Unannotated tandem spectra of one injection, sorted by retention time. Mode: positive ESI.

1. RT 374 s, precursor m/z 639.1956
Ion m/z: 129.9883,161.0172,183.1080,184.1031,185.0793,220.9396,232.0939,271.1559,287.1390,288.9225,338.7311,360.2231,361.1894,363.0276,371.1587,402.0551,419.2233,551.1034,553.2980,555.3024,559.5174,608.1995
int: 40,42,38,47,38,42,42,64,47,41,41,68,80,43,78,43,39,43,100,42,46,39

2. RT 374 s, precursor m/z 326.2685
Ion m/z: 97.1012,159.0257,171.0277,184.1977,186.2192,187.2218,196.1590,214.2460,238.9263,241.1526,251.0910,314.3474
int: 18,19,23,18,100,5,2,15,13,12,24,9

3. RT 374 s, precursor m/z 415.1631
Ion m/z: 139.1084,238.0749,291.9225,299.8220,301.1399,304.0967,338.0099,358.1485,371.1690,371.8787,372.1666,373.1571,410.6931,411.3145,413.2462
int: 100,79,10,81,52,62,73,56,100,15,40,46,25,38,31

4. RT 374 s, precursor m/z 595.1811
Ion m/z: 98.9199,111.0422,115.0757,141.0518,155.0675,156.0704,202.9727,215.0887,228.0937,243.1288,246.1013,282.1492,301.2781,317.1167,319.2288,320.2181,321.2396,322.9199,371.1651,495.2607,555.2649,566.1183
int: 100,80,91,70,66,70,66,73,70,84,91,75,77,98,87,80,80,66,73,70,70,68

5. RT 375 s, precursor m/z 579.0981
Ion m/z: 136.8921,148.0870,186.0936,188.2392,210.1073,235.9885,245.0787,246.0843,246.1035,272.2126,278.6967,297.2398,298.2396,299.1645,301.1405,302.1443,303.1497,304.0346,319.1526,371.1633,519.2505,547.1166
int: 2,2,2,2,2,2,13,2,2,2,2,2,3,2,100,29,4,2,2,3,2,2

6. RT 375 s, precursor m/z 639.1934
Ion m/z: 112.0493,127.0338,142.0536,155.0603,156.0756,169.0762,170.0931,188.0686,199.0941,216.8176,301.1416,303.1447,305.1357,315.1706,348.1739,361.0513,361.1918,362.2001,365.1936,553.2919,554.3063,594.4229
int: 27,48,26,49,25,24,25,32,42,26,65,33,30,26,28,30,100,45,70,46,74,26

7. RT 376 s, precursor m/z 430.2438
Ion m/z: 102.0945,133.1067,164.0320,165.0912,170.8640,181.1234,182.1910,195.0945,206.7847,211.9858,212.9490,215.2233,217.1254,279.1721,303.1919,305.0732,311.2928,312.1568,312.2982,313.2020,324.3258,390.1960
int: 13,10,10,13,10,11,10,10,11,9,11,11,13,9,10,12,100,10,29,9,9,12

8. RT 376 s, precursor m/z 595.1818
Ion m/z: 111.0403,126.0768,155.0664,183.1046,216.0885,246.0993,257.1388,271.1520,294.7641,302.1670,303.1548,317.1148,331.1793,396.1036,455.9111,469.2441,509.2714,509.3093,510.2788,512.5104,512.9746,566.5927
int: 33,35,66,35,31,35,41,46,31,35,31,100,63,36,33,31,49,34,73,36,31,45

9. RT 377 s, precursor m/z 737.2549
Ion m/z: 171.0642,220.9396,264.0906,288.7330,301.1364,311.2919,321.0913,350.8972,371.1554,372.1819,374.9554,381.2209,387.1192,393.3785,413.2016,460.2767,469.1105,502.2524,551.1921,573.2200,661.3306,661.4330
int: 48,51,49,43,64,52,44,53,100,43,43,57,43,53,47,52,51,58,51,48,54,44

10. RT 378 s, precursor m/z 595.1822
Ion m/z: 113.0606,126.0656,127.0369,141.0524,142.0645,155.0653,156.0718,171.0632,200.1059,214.1145,227.1210,243.1180,317.1107,371.1602,469.2350,470.2374,509.2676,509.3969,510.2762,511.2898,523.2839,555.2607
int: 14,21,27,24,19,27,22,20,25,20,21,30,15,26,22,15,100,21,15,24,17,19

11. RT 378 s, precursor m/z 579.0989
Ion m/z: 97.0974,122.9896,150.9321,245.0876,246.0921,297.2427,298.2356,301.0526,301.1401,301.1802,302.1445,304.2253,305.2016,340.2166,350.1374,371.1616,372.1515,377.1248,490.1629,510.4081,527.1259,576.1548
int: 6,6,5,6,6,6,11,8,100,6,46,7,6,6,7,6,7,6,6,6,6,6

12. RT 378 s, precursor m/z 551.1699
Ion m/z: 127.0350,186.0891,188.0679,202.0750,215.0835,217.0754,219.9823,232.0880,260.1211,287.1423,303.1402,331.1698,332.1773,359.2570,384.8321,425.2091,465.2379,466.2515,469.0549,489.0663,507.2878,512.2534
int: 31,34,49,37,38,35,32,34,34,100,38,35,34,43,34,52,44,68,35,37,37,39

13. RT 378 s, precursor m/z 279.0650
Ion m/z: 111.0172,112.8956,115.9656,121.0302,123.1066,132.0730,132.9459,136.9875,137.9490,149.0229,150.0262,150.9929,151.9507,152.1028,160.0417,162.9907,201.0324,214.0248,217.0344,232.1608,241.2023,247.1110
int: 5,8,5,13,4,6,7,6,6,100,10,6,6,6,6,6,4,4,5,4,2,6

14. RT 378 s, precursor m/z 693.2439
Ion m/z: 119.0831,163.0415,203.1033,265.9636,290.3284,301.1402,332.9104,371.1608,391.0415,413.2748,419.1927,467.2420,483.2255,525.2859,529.0834,536.0741,572.2346,594.1993,601.8455,690.4088,690.7068,691.4813
int: 45,57,55,64,45,42,48,66,49,70,100,51,43,52,43,47,58,59,57,74,51,43

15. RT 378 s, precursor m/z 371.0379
Ion m/z: 121.0636,142.1581,161.0905,172.1176,185.0233,199.0394,203.1799,245.0410,263.2506,283.2605,285.1764,311.1306,320.0403,324.3237,330.1056,367.3524,368.3334,369.2392,369.4190
int: 94,73,87,94,52,46,100,61,19,54,63,60,98,63,42,42,54,50,56

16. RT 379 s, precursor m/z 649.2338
Ion m/z: 156.0332,184.8846,207.0050,243.9425,333.2482,349.2664,368.2035,371.1572,391.1438,401.3812,417.9409,439.1745,481.2562,538.8102,562.3744,564.1883,574.1548,588.6669,595.4905,613.3893,647.3409,649.2255
int: 55,45,53,44,59,51,100,77,58,65,59,58,58,45,48,55,67,59,72,53,45,47

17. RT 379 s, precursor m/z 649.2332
Ion m/z: 119.9973,158.9631,202.9871,226.9511,227.1300,229.0478,251.1730,319.1580,347.8470,406.0561,419.1764,496.8836,518.3345,542.8000,545.2000,580.8174,591.4227,601.6796,604.4166,628.2663,646.7689,647.1942
int: 64,61,48,81,61,55,48,65,65,49,100,62,49,65,52,65,58,75,57,64,58,51

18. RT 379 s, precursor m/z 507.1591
Ion m/z: 155.0660,156.0759,157.0492,181.0242,183.0920,199.0878,207.0165,214.1209,233.0761,262.0958,263.0536,264.0650,287.1475,293.0954,303.0913,331.8690,371.1626,421.2223,422.2149,436.2393,463.2625,505.3593
int: 45,35,45,38,57,70,44,37,41,45,36,39,42,37,36,39,80,100,39,41,38,63

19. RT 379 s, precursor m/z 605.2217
Ion m/z: 184.1384,208.1578,226.9471,258.9188,299.0956,301.1628,371.1555,396.2262,403.9973,417.2089,420.1696,433.2597,437.2294,439.1415,454.2635,479.1740,512.7851,541.3311,541.8684,546.2787,572.9633,579.8441
int: 62,54,66,61,53,70,62,73,50,59,45,59,100,53,47,46,55,46,49,62,70,54

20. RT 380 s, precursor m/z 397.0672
Ion m/z: 99.0467,107.0869,108.0967,119.0860,130.0815,135.0786,136.0852,143.0802,148.9820,153.0617,157.0927,172.0863,198.0299,213.2103,244.9850,285.9601,296.3003,311.2922,357.1664,370.0735,382.1623,393.7461
int: 41,100,63,47,47,94,45,47,48,54,84,45,32,53,38,40,33,48,28,38,33,23

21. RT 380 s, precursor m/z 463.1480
Ion m/z: 101.0574,111.0400,146.9991,156.0767,181.0483,185.8846,186.0919,193.0205,199.0872,205.9926,216.0942,222.0150,243.1163,288.1283,300.9848,301.9627,377.1967,378.1985,391.2147,401.1700,427.4505,433.2556
int: 75,64,67,100,69,78,78,67,64,64,66,64,75,64,69,73,78,63,61,64,69,80

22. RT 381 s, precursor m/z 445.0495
Ion m/z: 116.9880,121.0657,121.1007,149.0208,175.0332,190.1718,209.1206,240.9906,255.9774,303.1602,305.0768,343.1263,359.2528,378.2694,385.1832,387.1584,401.1588,401.1956,403.1652,419.1743,443.3134,443.3534
int: 51,59,41,41,51,48,53,64,39,40,71,47,40,38,39,37,59,46,40,47,43,100

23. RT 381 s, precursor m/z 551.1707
Ion m/z: 111.0401,112.8849,141.0541,156.0776,156.0862,172.0469,181.8014,196.1241,199.1022,200.1020,250.1706,259.1459,271.1394,287.1494,319.7268,332.1697,353.1751,370.2148,389.4252,397.1812,425.2210,431.2896
int: 34,44,34,41,65,38,34,37,50,34,33,38,39,100,45,37,33,44,40,48,34,43

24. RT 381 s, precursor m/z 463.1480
Ion m/z: 98.0311,111.0402,127.0394,142.0558,185.0847,191.0345,194.0309,235.7925,289.1491,318.7951,336.1572,337.1609,350.1631,383.1481,386.2973,397.1097,401.2453,419.1865,426.4507,437.1872,458.8815,463.1420
int: 84,96,75,76,87,82,87,78,100,95,80,91,80,76,78,84,82,76,93,91,89,80

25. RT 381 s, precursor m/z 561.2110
Ion m/z: 158.9679,173.0142,175.1412,262.0601,270.3142,279.2515,288.0604,293.1881,312.3075,371.1459,373.1693,393.2084,394.2316,412.8174,441.1620,447.2654,480.0278,486.2267,487.9881,500.7904,559.2066,559.4232
int: 49,72,61,77,53,59,50,51,70,100,80,57,51,55,59,53,46,63,53,53,51,61

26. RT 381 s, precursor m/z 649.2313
Ion m/z: 111.0821,220.9395,237.1177,291.1052,291.1595,316.1885,333.1462,355.1827,358.0429,371.1760,387.1309,423.3696,441.2875,545.1064,550.3279,555.5791,562.3644,565.1100,593.3840,606.1445,647.4491,647.4973
int: 54,53,63,56,54,61,81,100,54,83,76,80,75,64,88,66,59,64,64,81,88,76

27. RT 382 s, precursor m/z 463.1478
Ion m/z: 110.9876,111.0442,125.0573,148.8578,156.0777,159.1159,171.0588,175.0410,188.0668,213.0385,216.0528,216.0791,258.9855,303.8951,337.1650,349.2434,377.1902,385.2570,391.2060,401.1691,415.1211,460.2762
int: 41,86,44,42,51,38,48,46,43,43,46,39,62,43,97,39,100,39,42,37,41,38

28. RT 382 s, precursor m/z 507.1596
Ion m/z: 111.0400,155.0666,191.0371,203.1313,210.9780,218.0585,229.0473,232.0875,243.1211,295.1257,308.2929,314.0507,349.7569,371.1607,372.1843,401.1691,404.2325,477.1693,503.1934,504.2521,505.1598,505.3298
int: 33,32,43,37,35,37,42,33,36,34,36,43,37,100,34,65,33,38,33,33,41,42

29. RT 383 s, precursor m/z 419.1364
Ion m/z: 105.0373,133.0276,141.0681,163.0377,164.0452,171.0718,177.0559,182.0563,184.2083,195.2052,199.0896,217.0867,221.0577,284.7894,288.1513,290.2125,293.1353,323.1413,360.2340,363.7898,401.2807,416.8991
int: 32,26,22,100,24,26,21,29,21,29,18,26,19,21,24,20,41,21,21,21,26,32

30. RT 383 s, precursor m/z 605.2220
Ion m/z: 107.9639,121.0590,220.9362,229.1015,254.7876,274.1000,295.1907,309.9901,313.2012,315.1917,316.1921,319.1573,331.1617,333.1059,334.2038,372.1700,373.1497,403.0689,438.3444,494.8084,565.1283,589.0666
int: 52,59,56,45,46,55,46,70,45,100,80,63,54,38,51,52,41,34,37,37,41,34

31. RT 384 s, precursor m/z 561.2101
Ion m/z: 147.1192,157.0985,170.0811,223.8745,228.0840,238.1540,255.8525,258.1178,278.1708,300.0107,309.1317,315.1798,319.1888,340.9169,371.1616,371.9083,372.1694,372.8723,386.0772,393.1959,485.8831,557.1973
int: 76,65,54,60,59,49,62,57,60,69,51,53,63,66,100,65,54,51,53,71,56,51

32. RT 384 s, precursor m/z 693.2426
Ion m/z: 131.0635,158.9499,165.0982,286.1475,286.9561,293.1727,301.1390,333.0073,342.1895,343.2433,351.2356,355.2793,365.1342,373.1760,404.2038,463.8306,471.8117,472.1662,497.1568,543.1133,608.2910,611.9929
int: 54,62,50,100,57,58,58,56,71,53,57,69,56,62,51,50,51,53,53,64,56,54

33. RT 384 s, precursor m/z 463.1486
Ion m/z: 159.0830,164.0514,171.0585,225.1538,247.1039,247.1320,258.9787,259.9950,260.1073,262.0948,287.1415,310.9856,337.1533,357.1650,363.0038,365.1389,371.2293,379.2794,397.1206,420.1721,437.1902,461.2709
int: 86,73,82,86,80,65,69,100,74,74,94,71,86,69,86,82,67,80,65,80,73,67

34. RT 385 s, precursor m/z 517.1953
Ion m/z: 166.0894,173.0792,177.8324,188.0856,239.0795,263.8054,279.1843,298.2793,298.8742,324.0466,351.1051,361.2238,371.1578,371.1872,379.9309,408.1549,453.2190,467.8601,492.1152,497.5298,512.4904,514.1227
int: 71,94,60,100,79,94,63,65,52,29,46,67,75,71,54,67,65,52,52,73,56,42

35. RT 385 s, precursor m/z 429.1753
Ion m/z: 98.9909,120.9734,167.1402,198.9629,200.1325,213.1631,221.1817,226.2542,233.8461,236.1374,268.1549,293.1523,309.1632,311.2951,312.2968,329.0927,344.2102,365.1458,371.1538,371.1910,374.4305,423.1761
int: 49,45,48,57,37,40,42,38,49,60,64,38,62,100,43,44,36,64,81,37,42,48

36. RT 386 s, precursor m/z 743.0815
Ion m/z: 163.0362,170.0578,173.1368,174.0468,197.9675,203.1055,217.0576,218.0649,283.0924,321.1404,337.1094,353.1967,371.1629,374.2342,429.1089,445.2084,475.3026,507.8466,648.2607,664.8909,739.5028,741.4492
int: 100,47,42,65,42,71,85,56,41,45,43,44,79,44,46,55,100,47,44,51,45,81

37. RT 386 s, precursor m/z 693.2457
Ion m/z: 161.0218,177.0318,177.0927,270.1434,289.1958,300.8905,301.1529,333.2108,347.2151,371.1511,371.8854,372.1656,415.2502,449.8736,483.3639,484.5373,501.2168,535.0774,551.9526,596.3436,607.4373,616.3582
int: 35,53,62,55,43,38,58,59,51,70,54,100,35,66,39,43,42,50,47,45,39,53

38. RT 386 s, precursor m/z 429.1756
Ion m/z: 145.0172,178.1859,191.1330,192.9981,195.2359,197.8111,210.8452,226.9647,257.0068,261.0814,261.1250,275.2381,279.2779,293.1665,300.2113,311.2953,312.2970,356.2073,372.2393,374.0308,404.2333,410.3863
int: 37,28,51,36,49,56,39,39,40,26,45,43,54,28,33,100,42,29,28,30,32,40

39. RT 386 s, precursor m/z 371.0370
Ion m/z: 156.1697,157.0490,157.1961,180.0986,183.0863,199.0924,204.9765,231.0034,254.2764,255.2835,256.2999,256.3244,257.2992,259.0817,282.9988,289.0271,294.1658,324.3483,327.2294,368.3214,368.4204,369.4242
int: 18,27,20,19,15,17,18,17,8,16,81,7,36,9,12,12,20,20,20,15,100,37

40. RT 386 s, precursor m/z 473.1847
Ion m/z: 127.1066,129.9879,135.0075,136.1245,142.9300,159.0331,179.0637,180.9971,181.0775,184.0760,195.0663,206.1494,211.0677,225.0725,293.1801,312.2933,353.2085,357.0379,373.1268,380.2149,416.2697,471.3113
int: 66,64,81,100,64,54,81,100,58,78,88,63,69,95,83,64,80,68,58,64,80,56

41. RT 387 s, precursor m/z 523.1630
Ion m/z: 116.9642,119.0546,130.0994,157.1009,160.0858,161.0907,215.0915,228.1519,229.1618,241.1803,242.9112,250.1790,271.1551,272.1562,284.1517,317.1730,353.2272,389.2561,398.2529,399.2581,419.3207,521.3102
int: 5,5,10,5,100,17,5,5,5,6,5,6,47,6,5,5,6,7,13,6,5,9

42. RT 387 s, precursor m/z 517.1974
Ion m/z: 174.0786,195.0718,203.0690,245.2245,250.1776,276.0940,278.1017,279.2313,287.3007,314.9367,331.2126,336.0621,343.0634,371.1610,389.2325,405.3979,411.1971,441.2203,473.2620,491.0747,515.0537,515.3654
int: 83,63,55,50,50,73,63,40,52,57,42,45,63,73,100,50,72,72,45,68,28,73

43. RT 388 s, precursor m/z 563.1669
Ion m/z: 99.0444,181.0462,197.0531,241.1800,245.1588,251.0935,259.0078,266.0961,276.1632,287.1554,288.1107,293.1708,293.2729,294.1748,295.1790,359.2448,366.8443,371.1470,429.3196,459.1068,469.8774,561.3940
int: 3,5,2,2,2,2,2,2,2,2,2,100,2,17,3,2,2,3,2,2,2,38

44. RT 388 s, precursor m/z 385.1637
Ion m/z: 131.0842,133.0649,154.0676,179.1754,182.0213,202.1537,212.1649,217.1160,221.9136,243.1343,255.1306,270.1502,273.1385,325.3129,335.1321,373.9766,375.8958,378.6599
int: 79,81,37,56,51,93,79,47,77,9,65,96,72,60,70,100,51,33

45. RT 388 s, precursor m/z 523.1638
Ion m/z: 114.9261,129.1024,157.0928,160.0857,161.0872,167.0091,207.1248,229.1466,239.1782,245.8730,251.1297,251.1755,252.1890,271.1559,272.1574,293.1782,299.0500,313.2011,342.1531,365.2260,520.3853,521.3306
int: 11,11,18,100,13,13,9,11,9,12,10,10,12,39,12,17,8,12,9,10,9,9

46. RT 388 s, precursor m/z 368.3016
Ion m/z: 123.1173,140.9641,142.1576,143.0726,143.1893,144.1803,145.1825,156.1777,251.0399,254.2826,255.2928,256.2987,257.3098,259.0687,268.2725,319.6694,320.1393,333.2365,345.2082,358.1742,366.2041
int: 29,20,24,29,17,29,16,33,6,20,23,100,15,15,22,18,13,22,26,18,18

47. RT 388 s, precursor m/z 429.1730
Ion m/z: 107.9639,111.0483,134.0863,141.0657,153.0933,157.0862,166.0409,175.0672,181.0934,181.1228,285.2362,286.1680,311.2919,312.2926,313.3074,323.0660,323.9789,331.2086,371.1722,387.1734,392.1433,407.6769
int: 86,75,64,59,78,70,73,68,85,59,78,61,83,70,80,81,63,78,68,64,100,70

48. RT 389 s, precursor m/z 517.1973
Ion m/z: 106.9983,115.0286,117.0869,135.1278,145.0675,163.1226,215.1674,226.0571,250.1802,277.1367,313.1971,326.0531,331.2053,385.1712,389.2431,401.2450,448.2675,493.1763,494.9060,497.0025,505.3515,514.8594
int: 64,71,66,95,71,62,79,71,100,72,74,88,69,76,83,66,64,69,76,72,86,74

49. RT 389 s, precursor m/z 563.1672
Ion m/z: 107.9660,129.9837,173.1005,174.1364,175.0674,204.1737,225.1244,234.8611,239.0891,254.1082,274.1298,278.7892,293.1714,294.1701,297.2289,329.7436,340.1649,366.1549,379.2297,494.3040,561.3185,561.3975
int: 15,10,14,15,11,10,13,11,10,12,11,10,100,21,13,15,14,11,11,14,13,71

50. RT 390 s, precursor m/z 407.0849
Ion m/z: 105.0310,107.9619,119.0506,121.1094,133.0324,136.0525,142.9347,142.9942,157.0789,163.0366,163.0616,164.0390,165.0934,182.0536,182.0966,191.0702,243.8457,302.1351,323.2487,343.2219,405.1335,405.2897
int: 38,32,42,52,58,42,36,36,76,100,44,42,59,40,34,42,39,40,41,50,35,38

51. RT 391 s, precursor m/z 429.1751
Ion m/z: 111.0800,130.9932,202.2362,219.9644,225.2351,235.1542,296.8484,311.2946,312.2970,325.2524,334.1642,338.3320,340.3962,343.2369,344.9980,371.1460,389.1582,392.7827,413.2745
int: 38,27,37,54,64,43,33,100,36,43,42,45,58,54,55,35,30,62,63

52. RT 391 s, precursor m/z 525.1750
Ion m/z: 184.8844,206.1209,208.1317,215.1063,223.1445,255.1375,270.3143,278.8559,301.1364,360.8731,361.0470,363.1224,365.1866,371.1517,390.2466,407.1233,410.7415,419.1621,465.1746,505.3349,517.3241,522.3528
int: 70,64,77,79,92,100,85,60,87,53,77,83,64,68,57,83,72,51,72,70,87,64

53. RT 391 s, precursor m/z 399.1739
Ion m/z: 131.0867,144.0841,149.0961,156.9892,198.0521,217.8325,258.2209,283.2691,283.3474,305.8972,344.2739,358.0769,363.1224,377.1323,380.2268
int: 54,63,55,45,51,63,70,90,22,45,76,16,27,37,100

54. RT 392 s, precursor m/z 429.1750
Ion m/z: 140.0699,149.0910,158.9577,183.0512,194.9939,238.0499,282.3293,289.1826,295.3137,303.1356,311.2879,337.1574,342.4183,346.8224,349.1912,365.1043,368.2943,369.4564,372.1474,374.3694,417.0656,426.9065
int: 64,49,49,62,44,51,67,62,71,72,100,58,46,64,64,49,54,72,37,50,75,46

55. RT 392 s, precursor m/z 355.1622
Ion m/z: 105.0718,124.0311,135.0490,136.1104,137.1067,193.0450,202.2443,269.1894
int: 100,46,49,62,69,16,6,44

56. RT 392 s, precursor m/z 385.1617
Ion m/z: 96.1112,97.0677,107.0518,109.0693,113.0604,123.1217,125.0601,135.0444,135.1115,152.0681,153.0539,154.9409,165.8230,181.0475,185.1170,188.1377,263.1402,267.0255,301.8548,308.0972,342.8752,373.0304
int: 59,57,50,50,49,36,39,48,44,57,38,67,33,100,42,49,57,50,38,51,56,55

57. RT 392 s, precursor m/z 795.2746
Ion m/z: 129.9859,132.9295,189.0916,213.7885,216.9225,226.9495,311.2914,326.1140,335.8211,357.2107,371.1531,386.1716,402.2341,420.2012,430.8551,446.2594,447.1133,477.1187,509.2385,511.1131,569.0668,593.7129
int: 61,67,61,64,56,75,77,100,79,49,57,57,49,69,71,57,56,71,62,56,49,51

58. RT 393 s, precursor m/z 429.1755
Ion m/z: 99.0467,103.9631,126.9992,184.8900,199.0338,224.1553,226.0665,226.9531,251.1572,287.0853,287.2371,293.8763,309.2413,311.2814,312.2907,317.6664,320.1294,326.0932,346.1120,371.1617,385.1758,419.1910
int: 79,100,67,67,60,88,69,98,63,63,90,90,75,73,69,90,67,62,62,60,60,83

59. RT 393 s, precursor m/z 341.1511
Ion m/z: 123.1220,155.0552,171.0175,185.0470,220.9842,224.1255,224.1523,226.0605,237.0505,240.2296,272.3422,273.1294,294.1151,311.1869,312.2305,334.9362
int: 75,82,49,82,30,33,23,52,64,56,8,62,57,77,100,41

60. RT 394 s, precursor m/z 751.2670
Ion m/z: 133.0882,201.1622,226.9561,251.1604,288.9295,362.9445,521.1160,568.3040,570.3082,576.2026,579.2101,587.7740,696.2469,697.1768,709.3702,710.3754,710.4561,711.3887,727.5818,741.5906,748.8439,749.1054
int: 34,29,26,35,33,28,29,31,29,26,26,27,27,30,100,84,28,67,32,32,29,33

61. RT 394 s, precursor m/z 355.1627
Ion m/z: 95.0491,101.0394,106.0597,107.0829,118.0669,134.0935,137.0924,155.1059,176.1015,281.1207
int: 90,76,73,80,55,96,100,82,45,65

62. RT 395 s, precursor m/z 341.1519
Ion m/z: 95.0839,100.1072,163.0871,177.1250,240.1430,296.0260,321.2340
int: 86,100,57,86,91,14,51

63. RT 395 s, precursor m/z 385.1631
Ion m/z: 107.0931,108.0530,109.0650,110.0671,128.0689,135.0469,137.0573,144.0841,148.1111,153.0536,153.0812,171.9347,181.0454,188.1462,295.6871,297.3115,309.2054,310.2148,324.3163,325.3278,360.0040,381.9519
int: 42,57,79,49,38,52,40,42,48,44,10,32,100,34,24,17,88,33,54,29,45,19

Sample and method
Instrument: maXis
Preparation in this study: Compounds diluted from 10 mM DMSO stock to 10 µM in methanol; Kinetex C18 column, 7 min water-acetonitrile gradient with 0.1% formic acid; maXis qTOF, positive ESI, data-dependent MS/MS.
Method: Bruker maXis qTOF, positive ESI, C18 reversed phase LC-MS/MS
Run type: standard
Material: natural product library compound MLS001049111
Dataset: NIH Natural Products Library
Repository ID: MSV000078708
